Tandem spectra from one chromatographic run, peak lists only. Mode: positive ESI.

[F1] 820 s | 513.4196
data = [(513.418, 100), (322.700, 4), (120.082, 4), (149.130, 4), (348.191, 4), (263.253, 4), (439.285, 4), (273.299, 4), (393.263, 4), (392.913, 3), (192.067, 3), (139.074, 3), (428.153, 3), (377.240, 3), (430.012, 3), (256.126, 3), (423.383, 3), (511.372, 3), (135.115, 3), (163.158, 3), (369.425, 3), (401.246, 3), (410.271, 3), (452.325, 3), (203.026, 3), (230.761, 3), (289.284, 3), (319.189, 3), (229.155, 3), (365.154, 3), (467.433, 3), (473.999, 3), (257.268, 2), (295.326, 2), (493.440, 2), (511.363, 2)]

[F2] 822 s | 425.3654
data = [(425.364, 100), (160.991, 5), (131.002, 4), (174.990, 4), (159.085, 3), (283.173, 3), (272.124, 3), (98.962, 3), (183.111, 3), (158.996, 3), (387.228, 3), (171.002, 3), (359.234, 3), (423.369, 3), (239.186, 3), (341.203, 3), (97.067, 3), (163.150, 3), (210.183, 3), (243.001, 3), (195.079, 2), (153.992, 2), (367.330, 2), (175.112, 2), (149.130, 2), (275.087, 2), (339.185, 2), (308.146, 2), (333.817, 2), (346.102, 2), (215.143, 2), (217.066, 2), (364.080, 2), (174.111, 2), (199.002, 2), (201.130, 2)]

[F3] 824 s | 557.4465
data = [(557.443, 100), (537.553, 28), (270.282, 20), (536.548, 14), (252.275, 13), (555.563, 11), (240.271, 9), (316.153, 8), (256.266, 8), (267.313, 8), (518.540, 8), (215.899, 7), (138.082, 7), (189.095, 7), (519.542, 7), (536.638, 7), (119.096, 7), (217.124, 7), (239.257, 7), (321.281, 7), (177.133, 6), (554.214, 6), (263.079, 6), (165.101, 6), (169.101, 6), (241.105, 6), (284.302, 6), (288.287, 6), (471.415, 6), (554.547, 6), (285.291, 6), (318.320, 6), (262.244, 6), (267.111, 5), (279.945, 5), (295.316, 5)]

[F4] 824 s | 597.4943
data = [(597.493, 100), (301.219, 12), (317.245, 5), (319.264, 4), (302.224, 4), (133.089, 2), (236.239, 2), (595.373, 2), (317.285, 2), (189.167, 2), (595.387, 2), (276.900, 2), (266.257, 2), (141.095, 2), (354.342, 2), (182.081, 2), (145.070, 2), (171.064, 2), (391.453, 2), (265.263, 2), (177.109, 1), (136.122, 1), (173.155, 1), (312.292, 1), (311.298, 1), (129.100, 1), (264.284, 1), (396.879, 1), (309.201, 1), (138.056, 1), (208.033, 1), (219.215, 1), (535.263, 1), (156.091, 1), (167.181, 1), (356.306, 1)]

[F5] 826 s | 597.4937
data = [(597.493, 100), (301.219, 12), (319.267, 11), (302.217, 7), (317.245, 5), (595.375, 3), (302.243, 3), (112.080, 2), (345.223, 2), (496.346, 2), (185.010, 2), (194.186, 2), (109.100, 2), (203.123, 2), (311.287, 2), (582.518, 2), (281.710, 2), (227.206, 2), (248.248, 2), (247.227, 2), (285.271, 2), (368.162, 2), (408.289, 2), (111.056, 2), (293.308, 2), (429.269, 2), (503.104, 2), (595.638, 2), (154.136, 2), (391.303, 2), (568.223, 2), (333.233, 2), (395.882, 2), (446.321, 2), (249.257, 2), (595.446, 2)]

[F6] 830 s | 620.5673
data = [(540.013, 100), (264.268, 57), (415.985, 51), (477.993, 44), (456.000, 44), (475.999, 44), (413.983, 38), (269.948, 34), (393.977, 33), (618.601, 32), (247.205, 30), (392.039, 26), (331.951, 25), (294.327, 25), (274.998, 22), (559.017, 22), (168.007, 22), (268.943, 22), (303.239, 22), (165.050, 21), (459.903, 21), (315.189, 21), (119.141, 21), (159.000, 21), (250.919, 21), (221.165, 20), (457.981, 20), (188.156, 20), (265.247, 20), (292.311, 20), (311.007, 20), (351.956, 20), (262.256, 20), (337.302, 20), (413.814, 20), (322.254, 19)]

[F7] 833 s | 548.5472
data = [(264.270, 100), (208.208, 24), (548.550, 21), (545.580, 17), (413.374, 11), (265.274, 11), (111.119, 10), (235.072, 10), (219.213, 9), (225.245, 9), (327.978, 9), (207.203, 9), (185.998, 9), (252.278, 9), (530.533, 9), (221.147, 9), (297.132, 9), (125.102, 8), (133.099, 8), (213.258, 8), (253.150, 8), (263.108, 8), (95.086, 8), (197.150, 8), (282.279, 8), (150.812, 8), (237.235, 8), (283.160, 8), (459.259, 8), (484.972, 8), (249.178, 8), (357.240, 8), (203.179, 8), (247.244, 8), (236.233, 8), (464.458, 8)]

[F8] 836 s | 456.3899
data = [(456.386, 100), (190.091, 23), (148.072, 7), (239.186, 5), (414.712, 5), (121.106, 5), (131.056, 5), (192.107, 4), (221.135, 4), (191.095, 4), (401.760, 4), (324.878, 4), (453.390, 4), (353.246, 4), (247.145, 4), (385.169, 4), (111.116, 4), (259.957, 4), (453.335, 4), (166.852, 4), (115.059, 3), (187.042, 3), (162.914, 3), (323.239, 3), (376.257, 3), (438.302, 3), (417.221, 3), (109.108, 3), (454.373, 3), (246.056, 3), (393.717, 3), (188.044, 3), (207.082, 3), (277.115, 3), (165.024, 3), (173.134, 3)]

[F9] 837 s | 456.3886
data = [(456.388, 100), (190.088, 34), (134.965, 8), (78.965, 7), (170.080, 7), (340.185, 7), (227.200, 6), (187.039, 6), (215.041, 6), (165.093, 6), (175.120, 6), (51.994, 6), (176.079, 5), (109.104, 5), (243.140, 5), (157.059, 5), (191.097, 5), (161.135, 5), (291.886, 5), (156.969, 5), (211.150, 5), (341.363, 5), (439.318, 5), (119.091, 5), (135.085, 5), (395.201, 5), (203.111, 4), (213.078, 4), (454.496, 4), (216.141, 4), (269.158, 4), (135.120, 4), (166.037, 4), (412.372, 4), (428.367, 4), (100.054, 4)]

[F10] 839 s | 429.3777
data = [(165.092, 100), (142.995, 21), (177.097, 20), (149.099, 17), (205.125, 17), (165.054, 15), (167.075, 15), (427.332, 14), (163.114, 14), (215.144, 14), (191.077, 13), (137.067, 11), (91.058, 11), (107.091, 11), (242.026, 11), (374.805, 11), (383.397, 11), (101.127, 11), (384.292, 11), (44.996, 10), (178.798, 10), (206.124, 10), (166.100, 10), (178.084, 10), (189.126, 10), (208.111, 10), (147.110, 10), (203.105, 10), (139.079, 10), (109.100, 9), (159.081, 9), (177.130, 9), (191.146, 9), (235.145, 9), (373.355, 9), (121.073, 9)]

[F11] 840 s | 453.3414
data = [(190.087, 100), (187.037, 68), (164.157, 23), (239.727, 22), (451.240, 20), (78.965, 20), (149.107, 19), (170.994, 19), (149.060, 18), (107.091, 17), (191.097, 17), (112.998, 16), (408.349, 16), (123.116, 16), (191.187, 16), (451.442, 16), (167.141, 15), (323.336, 15), (380.421, 15), (188.047, 15), (151.108, 15), (144.090, 14), (201.097, 14), (208.208, 14), (135.090, 14), (376.218, 14), (406.267, 14), (409.334, 13), (173.009, 13), (187.075, 13), (190.051, 13), (450.475, 13), (451.324, 13), (453.341, 12), (188.075, 12), (269.217, 12)]

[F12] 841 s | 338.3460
data = [(338.347, 100), (135.119, 9), (153.018, 9), (153.034, 8), (168.203, 8), (228.172, 8), (221.097, 8), (138.992, 8), (140.991, 8), (175.160, 8), (200.201, 7), (169.009, 7), (205.208, 7), (284.294, 7), (207.128, 7), (95.089, 7), (177.165, 7), (196.086, 7), (275.209, 7), (296.328, 7), (119.113, 7), (140.107, 7), (174.135, 7), (174.077, 7), (291.160, 7), (139.020, 7), (195.021, 7), (128.142, 6), (189.005, 6), (105.068, 6), (151.013, 6), (190.081, 6), (233.153, 6), (239.242, 6), (270.125, 6), (133.103, 6)]

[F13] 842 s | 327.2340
data = [(327.235, 100), (100.082, 16), (103.091, 16), (210.890, 15), (325.219, 14), (119.956, 11), (233.900, 11), (203.064, 11), (181.105, 11), (117.964, 10), (169.076, 10), (126.966, 10), (171.116, 9), (116.973, 9), (143.957, 9), (192.881, 9), (130.125, 9), (261.899, 9), (284.289, 9), (216.899, 9), (202.871, 8), (310.317, 8), (102.867, 8), (244.084, 8), (263.892, 8), (186.223, 8), (204.866, 8), (220.875, 8), (235.902, 8), (256.265, 8), (284.145, 8), (307.226, 8), (325.324, 8), (229.896, 8), (142.126, 7), (156.094, 7)]

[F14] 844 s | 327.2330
data = [(327.235, 100), (233.902, 29), (325.218, 27), (235.899, 18), (202.868, 15), (211.887, 12), (251.910, 12), (245.889, 12), (204.863, 12), (284.301, 12), (169.008, 11), (222.862, 11), (283.903, 11), (187.065, 10), (263.897, 10), (148.095, 10), (186.144, 10), (279.287, 10), (194.876, 10), (240.885, 9), (95.089, 9), (176.045, 9), (243.891, 9), (241.121, 9), (262.901, 9), (144.136, 9), (207.168, 9), (232.880, 9), (302.239, 9), (226.883, 8), (231.868, 8), (256.266, 8), (203.157, 8), (185.139, 8), (114.101, 8), (230.888, 8)]

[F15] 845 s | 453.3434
data = [(190.087, 100), (187.040, 28), (191.099, 20), (436.025, 15), (408.249, 14), (189.096, 13), (188.050, 13), (190.136, 13), (215.120, 13), (411.331, 13), (75.087, 11), (232.131, 11), (337.142, 11), (233.162, 11), (263.140, 11), (137.096, 11), (413.402, 11), (395.688, 11), (151.115, 10), (176.068, 10), (453.350, 10), (197.119, 10), (297.150, 10), (344.267, 10), (407.378, 9), (451.383, 9), (379.809, 9), (162.055, 9), (189.071, 8), (337.270, 8), (417.234, 8), (438.398, 8), (147.115, 8), (451.480, 8), (353.217, 8), (413.259, 8)]

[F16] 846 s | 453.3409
data = [(190.089, 100), (187.039, 36), (201.152, 21), (407.346, 19), (187.073, 18), (189.095, 17), (413.309, 17), (251.137, 16), (231.127, 16), (106.857, 15), (183.178, 15), (137.030, 14), (303.152, 14), (357.188, 14), (322.183, 13), (98.987, 13), (410.437, 13), (188.040, 13), (128.115, 13), (303.104, 13), (163.112, 12), (190.125, 12), (315.199, 12), (438.407, 12), (284.825, 12), (294.197, 12), (315.037, 12), (406.267, 12), (411.150, 12), (151.113, 12), (169.924, 11), (409.306, 11), (150.107, 11), (189.046, 11), (261.161, 11), (451.273, 11)]

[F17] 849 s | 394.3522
data = [(394.352, 100), (134.099, 17), (323.263, 5), (322.258, 3), (324.267, 3), (135.102, 2), (106.068, 1), (282.227, 1), (94.068, 1), (148.113, 1), (251.170, 1)]

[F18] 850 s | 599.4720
data = [(319.230, 100), (599.471, 60), (597.491, 50), (320.238, 23), (582.506, 14), (164.096, 14), (135.120, 13), (163.115, 12), (301.148, 12), (323.290, 12), (305.254, 11), (247.249, 11), (197.097, 11), (133.115, 11), (352.257, 11), (109.100, 10), (579.427, 10), (153.007, 10), (321.246, 10), (394.345, 10), (552.666, 10), (315.231, 9), (318.255, 9), (336.252, 9), (597.590, 9), (97.106, 9), (133.099, 9), (147.079, 9), (301.209, 9), (492.218, 9), (306.252, 8), (597.101, 8), (277.185, 8), (249.222, 8), (298.952, 8), (303.232, 8)]

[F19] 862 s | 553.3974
data = [(313.186, 100), (553.397, 56), (314.191, 45), (264.205, 21), (315.196, 16), (174.067, 12), (188.135, 12), (551.366, 12), (112.093, 11), (169.107, 11), (336.285, 11), (299.179, 11), (263.179, 11), (298.327, 10), (263.253, 10), (531.059, 10), (263.203, 10), (173.150, 10), (238.244, 10), (267.297, 9), (124.089, 9), (148.190, 9), (261.264, 9), (305.295, 9), (345.962, 9), (141.055, 9), (311.302, 9), (525.481, 9), (550.528, 8), (83.007, 8), (177.125, 8), (180.143, 8), (201.173, 8), (503.979, 8), (480.366, 8), (551.268, 8)]

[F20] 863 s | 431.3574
data = [(165.093, 100), (167.073, 48), (205.122, 33), (191.108, 29), (166.096, 22), (193.088, 21), (429.377, 21), (149.098, 17), (151.076, 16), (179.108, 15), (201.132, 14), (177.092, 13), (203.114, 13), (176.085, 13), (163.114, 12), (189.096, 11), (204.112, 11), (137.062, 11), (187.152, 11), (160.088, 10), (138.101, 10), (165.055, 10), (179.075, 10), (137.097, 10), (161.059, 10), (149.063, 9), (126.106, 9), (291.202, 9), (181.087, 9), (207.102, 8), (395.336, 8), (219.139, 7), (91.057, 7), (259.170, 7), (159.123, 7), (150.095, 7)]

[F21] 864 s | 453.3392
data = [(187.040, 100), (188.041, 21), (205.051, 20), (453.342, 14), (316.192, 9), (199.086, 8), (380.435, 8), (191.105, 8), (196.088, 8), (174.128, 7), (268.266, 7), (355.248, 7), (412.466, 7), (267.150, 6), (137.063, 6), (147.079, 6), (190.089, 6), (207.046, 6), (138.987, 6), (148.977, 6), (227.060, 6), (303.000, 6), (436.383, 6), (451.387, 6), (237.113, 6), (405.095, 6), (205.208, 5), (187.119, 5), (186.828, 5), (337.818, 5), (273.231, 5), (325.263, 5), (219.183, 5), (185.895, 5), (310.170, 5), (385.045, 4)]

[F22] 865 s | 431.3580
data = [(165.093, 100), (167.072, 44), (163.113, 22), (151.077, 17), (177.096, 17), (193.084, 16), (205.122, 15), (191.109, 14), (149.100, 13), (175.076, 11), (219.142, 10), (137.097, 9), (179.111, 9), (166.097, 8), (207.106, 8), (217.124, 7), (139.075, 7), (119.085, 7), (187.115, 6), (165.057, 6), (173.131, 6), (159.122, 6), (261.187, 6), (168.076, 6), (203.109, 6), (175.114, 6), (179.073, 6), (289.221, 5), (290.213, 5), (109.102, 5), (429.385, 5), (303.237, 5), (429.293, 5), (135.086, 5), (140.046, 5), (329.153, 5)]

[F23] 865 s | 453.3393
data = [(187.039, 100), (188.043, 29), (453.339, 28), (190.086, 13), (95.089, 12), (271.174, 11), (174.114, 11), (342.263, 11), (186.921, 10), (187.068, 10), (163.152, 10), (159.088, 9), (177.088, 9), (233.056, 9), (84.872, 8), (273.152, 8), (102.897, 8), (207.148, 8), (315.210, 6), (325.190, 6), (451.319, 6), (58.999, 6), (450.454, 6), (408.430, 6), (159.013, 5), (411.355, 5), (390.160, 5)]

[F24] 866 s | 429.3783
data = [(165.094, 100), (191.108, 32), (177.094, 28), (205.126, 24), (429.380, 23), (151.078, 22), (149.099, 17), (163.113, 17), (427.344, 16), (219.140, 15), (137.098, 14), (167.071, 13), (189.096, 12), (175.113, 11), (427.304, 10), (178.088, 10), (173.131, 9), (215.145, 9), (165.057, 9), (123.085, 8), (166.098, 8), (161.096, 8), (164.111, 8), (145.103, 7), (192.107, 7), (247.164, 7), (179.109, 7), (121.115, 7), (159.083, 7), (111.048, 7), (289.219, 7), (177.128, 6), (131.089, 6), (163.147, 6), (189.133, 6), (166.062, 6)]

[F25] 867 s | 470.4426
data = [(470.443, 100), (149.137, 21), (376.018, 15), (298.364, 15), (105.072, 13), (227.158, 13), (122.097, 12), (199.005, 12), (356.718, 12), (387.397, 12), (468.520, 12), (241.062, 11), (452.440, 11), (468.257, 11), (204.105, 11), (280.081, 11), (327.352, 11), (269.113, 10), (288.267, 10), (451.429, 10), (187.152, 10), (349.238, 10), (140.107, 10), (123.085, 9), (167.073, 9), (183.186, 9), (257.116, 9), (370.350, 9), (428.360, 9), (123.118, 9), (154.128, 9), (408.796, 8), (454.416, 8), (467.372, 8), (395.277, 8), (453.425, 8)]

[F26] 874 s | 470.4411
data = [(470.440, 100), (204.105, 15), (453.415, 13), (205.110, 10), (123.081, 6), (454.418, 6), (204.141, 4), (245.231, 4), (137.135, 4), (193.201, 4), (137.105, 4), (335.137, 4), (95.091, 4), (230.152, 4), (420.942, 4), (175.157, 4), (306.352, 4), (248.247, 3), (453.489, 3), (467.505, 3), (109.102, 3), (160.977, 3), (267.215, 3), (314.068, 3), (322.262, 3), (452.421, 3), (105.072, 3), (199.078, 3), (367.990, 3), (213.173, 3), (467.547, 3), (161.137, 3), (437.912, 3), (442.332, 3), (199.120, 3), (406.051, 3)]

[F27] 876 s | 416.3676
data = [(151.077, 100), (191.110, 36), (416.366, 25), (150.070, 20), (177.092, 15), (152.082, 14), (122.074, 12), (113.068, 12), (227.144, 10), (414.298, 10), (134.156, 9), (186.012, 9), (145.109, 9), (219.133, 9), (137.059, 9), (164.081, 9), (191.184, 9), (414.348, 9), (151.047, 8), (305.268, 8), (121.098, 8), (253.129, 8), (135.085, 7), (282.131, 7), (338.154, 7), (297.253, 7), (191.140, 7), (289.251, 7), (369.261, 7), (148.062, 7), (163.074, 7), (173.098, 7), (101.934, 7), (131.095, 7), (342.190, 7), (139.818, 7)]

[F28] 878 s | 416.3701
data = [(151.078, 100), (177.091, 36), (373.314, 22), (416.371, 22), (152.083, 21), (150.072, 17), (205.117, 17), (163.119, 16), (350.384, 16), (208.106, 15), (162.063, 13), (356.971, 13), (269.192, 12), (229.158, 12), (359.254, 12), (176.082, 11), (313.167, 11), (76.031, 11), (179.110, 11), (153.104, 10), (262.023, 10), (329.190, 10), (127.890, 10), (271.984, 10), (175.078, 10), (180.109, 10), (383.304, 10), (209.162, 9), (350.332, 9), (414.317, 9), (239.119, 9), (291.154, 8), (375.757, 8), (164.086, 8), (191.110, 8), (277.040, 8)]

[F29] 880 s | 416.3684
data = [(151.078, 100), (191.109, 30), (150.069, 23), (123.082, 19), (177.094, 16), (122.099, 13), (164.087, 13), (135.088, 11), (122.075, 11), (105.070, 10), (134.108, 10), (177.808, 10), (152.082, 10), (153.086, 9), (178.105, 9), (119.092, 9), (193.127, 9), (258.192, 9), (413.156, 9), (150.100, 8), (237.125, 8), (147.077, 8), (155.095, 7), (257.834, 7), (266.141, 7), (299.079, 7), (359.319, 7), (339.156, 7), (289.213, 7), (414.391, 7), (159.121, 7), (219.136, 7), (221.141, 7), (414.317, 7), (187.024, 7), (374.328, 7)]

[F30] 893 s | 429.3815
data = [(165.094, 100), (191.108, 29), (166.100, 23), (177.094, 17), (205.160, 16), (137.096, 15), (149.097, 14), (179.102, 13), (167.082, 13), (203.112, 13), (201.131, 12), (215.145, 12), (219.139, 12), (164.090, 12), (427.301, 11), (123.052, 10), (243.182, 10), (205.130, 10), (233.154, 10), (206.129, 10), (192.118, 9), (163.117, 9), (216.180, 9), (331.263, 9), (327.285, 8), (59.942, 8), (427.349, 8), (388.324, 8), (57.047, 8), (135.081, 8), (136.067, 8), (171.119, 8), (384.391, 8), (221.162, 8), (373.326, 8), (109.100, 8)]

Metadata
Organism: Homo sapiens
Mass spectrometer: maXis
Study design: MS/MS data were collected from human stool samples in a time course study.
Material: stool
Method: maXis instrument, MS/MS
Project: Human Stool Study from Human Stool
